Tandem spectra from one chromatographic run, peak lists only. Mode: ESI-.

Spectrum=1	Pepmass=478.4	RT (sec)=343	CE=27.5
mass	Abundance
281.2	100
282.3	11
END

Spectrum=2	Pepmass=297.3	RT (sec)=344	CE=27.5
mass	Abundance
127.0	7
171.1	5
175.1	3
182.9	18
184.1	6
211.2	9
250.9	5
252.6	5
253.6	5
265.2	9
266.9	9
268.1	4
278.1	4
279.2	100
280.4	24
281.2	7
282.0	6
293.9	4
297.5	38
END

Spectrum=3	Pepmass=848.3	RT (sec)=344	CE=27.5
mass	Abundance
662.6	7
685.6	3
686.6	6
700.6	100
711.6	8
712.6	6
726.5	13
727.4	3
771.8	3
785.7	9
786.5	16
787.7	4
797.6	72
798.8	17
810.7	10
811.6	4
812.7	3
828.5	8
829.5	7
END

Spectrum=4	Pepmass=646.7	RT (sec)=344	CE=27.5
mass	Abundance
237.4	6
261.2	4
263.3	19
347.4	11
348.4	4
349.4	4
364.3	29
365.4	66
366.4	14
367.4	11
390.5	100
391.4	26
392.4	17
393.5	3
406.4	20
407.4	6
598.6	15
599.6	7
614.7	38
615.8	24
616.6	83
617.7	33
627.5	21
628.6	16
629.7	7
END

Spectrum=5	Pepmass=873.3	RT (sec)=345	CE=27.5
mass	Abundance
726.6	9
741.7	100
END

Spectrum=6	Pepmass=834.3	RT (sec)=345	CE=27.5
mass	Abundance
303.3	8
392.4	20
393.5	10
473.9	8
474.6	14
475.6	5
546.6	5
648.7	4
672.6	5
685.5	8
686.5	15
687.6	5
699.8	30
700.6	100
701.6	44
702.7	12
711.5	33
712.6	18
713.6	33
742.0	28
742.7	98
743.6	44
744.8	11
770.5	15
771.5	10
772.7	17
783.7	9
784.6	6
END

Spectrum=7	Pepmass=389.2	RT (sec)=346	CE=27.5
mass	Abundance
271.3	3
297.2	100
315.1	85
END

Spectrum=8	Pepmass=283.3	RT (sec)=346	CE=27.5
mass	Abundance
82.9	15
109.0	8
135.1	15
137.1	5
146.1	7
155.0	5
159.0	8
161.1	8
163.3	7
169.0	4
174.1	72
175.1	4
179.2	4
185.2	7
187.2	22
188.3	5
189.1	11
199.1	29
200.3	9
214.2	5
215.2	4
227.2	4
255.1	7
263.1	14
265.2	100
266.3	18
281.1	5
283.0	6
END

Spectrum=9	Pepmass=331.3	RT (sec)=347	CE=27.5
mass	Abundance
313.3	100
314.3	17
331.3	3
END

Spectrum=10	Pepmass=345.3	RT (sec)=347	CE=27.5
mass	Abundance
313.3	100
314.4	17
331.3	5
END

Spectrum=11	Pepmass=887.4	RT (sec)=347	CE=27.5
mass	Abundance
283.4	3
726.9	12
737.7	6
738.6	36
739.5	42
740.7	6
755.6	4
763.6	7
764.7	43
765.7	68
766.6	28
767.5	5
808.8	6
809.6	11
810.7	5
811.6	4
822.8	12
823.6	77
824.6	100
825.6	25
826.7	21
827.7	12
842.4	3
END

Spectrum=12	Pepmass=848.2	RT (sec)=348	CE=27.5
mass	Abundance
406.3	6
407.3	3
408.5	3
488.1	4
662.7	14
663.7	5
664.8	4
684.4	4
686.8	10
700.7	100
711.6	8
712.5	4
714.8	5
725.5	4
726.6	17
770.6	6
785.7	7
786.6	14
787.6	10
797.6	90
798.6	16
810.6	15
811.6	9
812.6	3
828.6	8
829.6	4
END

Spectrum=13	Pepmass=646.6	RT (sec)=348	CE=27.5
mass	Abundance
237.2	7
261.2	4
263.3	18
264.3	3
347.4	13
348.5	4
364.4	37
365.4	57
366.4	18
367.4	9
390.4	100
391.4	25
392.3	21
393.3	4
406.4	23
407.4	3
408.4	5
598.6	17
599.7	6
614.6	34
615.8	20
616.7	89
617.7	36
627.6	21
628.6	17
629.6	6
END

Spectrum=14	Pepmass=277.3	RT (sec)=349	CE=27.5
mass	Abundance
179.2	6
233.2	100
234.3	7
257.3	4
259.2	26
260.2	4
END

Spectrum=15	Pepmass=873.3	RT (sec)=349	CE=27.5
mass	Abundance
726.7	4
741.7	100
END

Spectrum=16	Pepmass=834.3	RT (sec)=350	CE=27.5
mass	Abundance
303.3	10
392.5	29
393.5	6
433.5	5
474.3	19
475.4	5
685.4	8
686.7	19
687.6	21
699.6	30
700.7	100
701.7	47
702.7	8
711.5	29
712.6	31
713.5	99
714.6	13
741.7	21
742.7	90
743.7	42
744.7	14
756.8	8
757.5	14
770.5	14
771.7	13
772.6	42
783.7	10
784.6	7
END

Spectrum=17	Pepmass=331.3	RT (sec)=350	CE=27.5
mass	Abundance
313.2	100
314.3	26
331.2	5
END

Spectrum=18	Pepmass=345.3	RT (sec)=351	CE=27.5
mass	Abundance
313.3	100
314.3	20
331.3	5
END

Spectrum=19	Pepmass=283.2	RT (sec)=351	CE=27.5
mass	Abundance
147.0	4
164.2	7
179.0	3
183.0	3
207.5	6
211.0	5
223.2	4
224.1	3
238.2	6
239.4	4
240.3	3
253.1	4
264.5	5
265.1	87
266.2	13
266.9	5
283.2	100
END

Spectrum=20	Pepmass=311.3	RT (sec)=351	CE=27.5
mass	Abundance
183.1	20
184.0	4
279.3	5
293.3	100
294.3	17
311.5	23
END

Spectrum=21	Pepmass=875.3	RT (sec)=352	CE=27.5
mass	Abundance
712.5	4
726.6	100
727.6	48
739.6	4
741.7	40
742.7	23
743.7	11
752.6	12
753.6	9
811.7	4
812.8	3
END

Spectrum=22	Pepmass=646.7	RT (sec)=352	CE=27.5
mass	Abundance
237.2	7
261.2	4
263.2	23
347.4	11
348.4	4
349.3	4
364.4	35
365.4	56
366.4	19
367.4	12
390.5	100
391.5	26
392.4	16
393.5	5
406.4	21
407.5	7
408.5	5
598.6	15
599.7	7
614.6	37
615.8	23
616.7	78
617.7	38
627.6	27
628.7	18
629.6	8
END

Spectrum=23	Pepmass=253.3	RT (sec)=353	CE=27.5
mass	Abundance
113.1	1
121.1	1
151.0	1
180.9	2
195.1	1
209.1	3
217.4	1
221.1	1
225.1	1
235.1	20
236.2	2
253.2	100
END

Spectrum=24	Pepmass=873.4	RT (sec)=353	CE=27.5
mass	Abundance
726.6	31
737.6	3
741.6	100
752.7	4
796.7	3
811.6	5
END

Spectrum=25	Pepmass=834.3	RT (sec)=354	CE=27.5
mass	Abundance
303.3	7
392.4	26
393.4	7
474.3	24
546.5	8
685.6	6
686.5	11
687.7	17
699.8	30
700.6	100
701.6	50
702.7	12
711.5	31
712.8	24
713.6	75
714.5	10
741.8	19
742.7	100
743.6	46
744.6	13
755.3	7
757.5	9
770.6	9
771.6	6
772.6	42
782.7	5
783.6	10
784.6	9
END

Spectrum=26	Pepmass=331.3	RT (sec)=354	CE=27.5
mass	Abundance
313.3	100
314.3	18
331.3	4
END

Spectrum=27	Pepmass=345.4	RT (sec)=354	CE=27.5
mass	Abundance
313.3	100
314.3	24
331.3	6
END

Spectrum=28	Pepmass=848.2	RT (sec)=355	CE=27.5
mass	Abundance
406.4	7
482.4	3
488.2	4
644.7	4
662.6	6
663.8	7
664.8	5
684.5	4
685.2	4
686.7	5
700.6	86
711.5	8
714.7	8
726.6	20
756.6	5
770.6	5
771.8	4
784.5	4
786.1	19
786.8	12
787.7	3
797.6	100
798.7	10
810.5	26
811.5	6
812.6	5
828.5	8
829.5	5
END

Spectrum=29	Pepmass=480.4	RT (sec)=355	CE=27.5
mass	Abundance
409.2	100
423.3	6
424.3	59
437.4	4
END

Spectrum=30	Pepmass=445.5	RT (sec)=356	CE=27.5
mass	Abundance
191.0	10
295.4	5
313.3	100
314.3	23
331.4	4
415.4	31
416.4	11
427.5	13
428.4	4
END

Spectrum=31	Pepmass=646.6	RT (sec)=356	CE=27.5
mass	Abundance
237.3	7
261.3	5
263.2	21
347.3	11
349.5	5
364.4	30
365.4	53
366.4	18
367.5	10
368.5	3
390.4	100
391.4	24
392.4	19
393.6	8
406.4	22
407.5	6
408.4	4
598.7	16
599.6	7
614.6	37
615.6	15
616.7	97
617.7	37
627.6	24
628.5	21
629.7	8
END

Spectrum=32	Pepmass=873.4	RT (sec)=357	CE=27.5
mass	Abundance
726.6	22
741.6	100
752.6	3
811.7	3
END

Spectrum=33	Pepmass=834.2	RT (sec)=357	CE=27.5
mass	Abundance
303.4	6
392.5	26
393.5	7
473.6	5
474.4	19
475.5	4
486.4	7
648.8	6
672.8	6
685.4	6
687.7	5
699.8	31
700.6	100
701.7	44
702.7	12
711.5	16
712.6	11
713.5	20
741.9	26
742.7	80
743.6	48
744.7	11
758.7	4
770.4	7
771.6	5
772.7	14
783.8	10
784.7	4
END

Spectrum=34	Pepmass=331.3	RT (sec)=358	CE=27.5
mass	Abundance
313.3	100
314.3	22
331.2	5
END

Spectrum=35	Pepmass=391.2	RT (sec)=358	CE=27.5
mass	Abundance
299.2	100
317.3	39
END

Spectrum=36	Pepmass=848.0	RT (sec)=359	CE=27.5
mass	Abundance
405.2	4
406.3	6
408.4	10
482.6	5
567.2	6
644.6	5
646.7	5
648.8	5
662.6	13
664.8	8
684.6	5
700.6	64
711.6	14
714.6	9
725.4	8
726.7	10
770.8	12
785.3	9
786.5	35
787.6	14
797.7	100
798.7	8
808.7	7
809.6	7
810.5	26
811.6	9
812.6	4
828.6	14
END

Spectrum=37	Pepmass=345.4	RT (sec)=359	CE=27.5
mass	Abundance
313.3	100
314.2	24
331.3	6
END

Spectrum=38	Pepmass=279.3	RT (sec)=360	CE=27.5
mass	Abundance
259.2	4
261.2	100
262.2	15
279.1	3
END

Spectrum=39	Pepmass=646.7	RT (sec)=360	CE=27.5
mass	Abundance
237.2	5
261.3	5
263.1	18
264.3	3
347.3	13
349.4	3
364.4	37
365.4	53
366.4	19
367.4	16
390.4	100
391.4	23
392.4	19
393.5	7
406.5	16
407.5	6
408.4	4
598.7	14
599.6	6
614.6	39
615.6	18
616.7	81
617.6	43
627.6	26
628.6	20
629.6	9
END

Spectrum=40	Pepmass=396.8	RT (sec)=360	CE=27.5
mass	Abundance
127.1	6
246.9	13
279.5	10
281.3	12
287.1	11
289.9	6
311.4	16
317.2	9
320.6	6
321.2	8
336.2	14
337.4	41
339.1	13
340.1	26
351.4	58
352.4	16
353.4	47
355.5	10
363.6	6
364.3	33
365.4	9
366.5	19
367.2	13
368.8	100
370.1	16
377.3	52
378.5	33
379.4	46
END

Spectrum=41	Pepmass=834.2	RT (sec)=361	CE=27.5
mass	Abundance
392.4	17
393.5	7
474.4	17
475.4	5
486.3	4
648.6	4
672.7	4
685.7	5
686.6	5
687.6	20
699.9	34
700.7	100
701.7	33
702.7	6
711.5	17
712.7	13
713.6	96
714.5	12
741.9	18
742.7	76
743.7	37
744.7	11
757.4	13
770.6	11
771.7	7
772.6	41
783.6	5
784.6	6
END

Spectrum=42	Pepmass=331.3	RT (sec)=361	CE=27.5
mass	Abundance
313.3	100
314.3	24
331.3	5
END

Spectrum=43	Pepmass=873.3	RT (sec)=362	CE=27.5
mass	Abundance
726.6	12
741.7	100
END

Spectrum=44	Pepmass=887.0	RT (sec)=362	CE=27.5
mass	Abundance
737.5	4
738.6	39
739.6	16
763.5	4
764.9	52
765.6	58
766.5	3
808.4	7
809.6	10
810.6	4
823.7	100
824.7	54
825.7	12
826.6	13
886.9	4
END

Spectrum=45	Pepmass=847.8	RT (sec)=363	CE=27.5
mass	Abundance
406.4	9
488.3	5
568.1	4
662.7	9
663.6	5
664.7	5
685.6	9
699.9	4
700.7	37
711.7	11
714.7	4
716.6	3
725.6	9
726.6	7
758.6	3
770.6	6
784.4	4
785.7	6
786.7	27
787.6	10
797.7	100
802.8	5
808.6	11
810.1	22
810.7	10
811.7	11
812.6	4
828.5	14
END

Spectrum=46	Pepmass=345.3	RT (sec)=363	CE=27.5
mass	Abundance
313.2	100
314.2	21
331.3	6
END

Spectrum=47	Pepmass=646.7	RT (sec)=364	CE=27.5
mass	Abundance
237.2	7
261.2	5
263.2	22
264.3	4
347.4	12
349.5	4
363.7	4
364.4	30
365.4	59
366.5	19
367.4	12
390.4	100
391.5	28
392.5	18
393.5	5
406.4	19
407.4	4
408.6	5
598.6	14
599.7	7
614.0	3
614.7	32
615.8	24
616.6	90
617.7	42
627.5	27
628.7	22
629.7	8
END

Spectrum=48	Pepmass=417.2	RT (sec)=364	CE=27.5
mass	Abundance
325.1	42
343.2	100
END

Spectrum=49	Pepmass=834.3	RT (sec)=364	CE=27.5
mass	Abundance
392.5	13
393.6	5
433.4	6
474.4	9
672.7	4
687.4	20
699.9	19
700.7	40
701.7	26
702.7	8
711.5	7
712.6	9
713.6	100
714.5	12
741.7	12
742.7	50
743.7	22
744.7	6
757.5	13
758.7	6
771.7	4
772.6	41
783.8	6
784.7	3
END

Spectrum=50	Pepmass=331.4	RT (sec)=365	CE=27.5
mass	Abundance
313.3	100
314.3	24
331.3	5
END

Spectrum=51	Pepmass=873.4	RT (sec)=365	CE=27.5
mass	Abundance
726.7	51
741.7	100
742.7	4
752.8	5
811.7	4
END

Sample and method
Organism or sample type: Rattus norvegicus
Instrument: Thermo Q Exactive Orbitrap
Material: brain tissue
Method: negative mode, reversed phase C18-PFP
Sample: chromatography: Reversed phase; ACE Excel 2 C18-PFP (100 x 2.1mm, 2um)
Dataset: Cocaine administration and withdrawal
